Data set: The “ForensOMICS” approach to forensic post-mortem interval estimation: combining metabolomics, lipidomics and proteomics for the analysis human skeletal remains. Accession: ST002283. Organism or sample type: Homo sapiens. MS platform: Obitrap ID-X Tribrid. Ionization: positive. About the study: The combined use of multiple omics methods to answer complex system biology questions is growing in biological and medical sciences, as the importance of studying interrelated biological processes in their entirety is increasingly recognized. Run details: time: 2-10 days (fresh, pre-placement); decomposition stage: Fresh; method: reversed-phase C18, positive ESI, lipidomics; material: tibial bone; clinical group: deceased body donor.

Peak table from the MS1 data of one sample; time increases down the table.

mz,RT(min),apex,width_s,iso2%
549.063,12.78,9.4e5,18,-
504.703,12.78,7.7e5,5,-
535.402,12.79,3.7e6,20,-
577.745,12.79,2.2e6,19,-
955.852,12.79,1.1e6,4,-
598.087,12.79,1.0e6,18,-
627.103,12.79,8.3e5,4,-
668.985,12.79,8.0e5,20,-
708.513,12.79,7.9e5,15,-
563.070,12.79,2.2e6,20,-
879.742,12.80,3.6e6,4,-
905.758,12.80,2.0e6,2,-
519.378,12.82,1.3e6,20,-
651.123,12.82,1.1e6,8,-
552.353,12.82,1.0e6,14,-
582.038,12.82,7.7e5,21,-
537.678,12.83,1.5e6,2,-
568.402,12.83,1.4e6,9,-
572.935,12.83,7.5e5,18,-
577.520,12.88,3.0e6,6,-
603.536,12.88,2.9e6,6,-
902.627,12.88,2.0e6,8,-
976.765,12.88,7.2e5,10,-
900.802,12.89,4.4e6,4,-
848.771,12.89,4.0e6,3,-
819.511,12.89,1.5e6,7,-
876.477,12.89,1.0e6,4,-
779.050,12.89,1.0e6,7,-
798.503,12.89,8.1e5,11,-
608.387,12.89,7.2e5,3,-
878.646,12.89,6.9e5,6,-
889.115,12.89,6.5e5,5,-
855.742,12.91,4.3e6,8,22
876.904,12.91,3.5e6,6,-
876.882,12.91,2.7e6,4,-
824.771,12.92,3.4e6,5,19
887.609,12.92,3.1e6,2,-
865.597,12.92,2.6e6,7,-
869.523,12.92,1.9e6,4,-
884.174,12.92,1.8e6,4,-
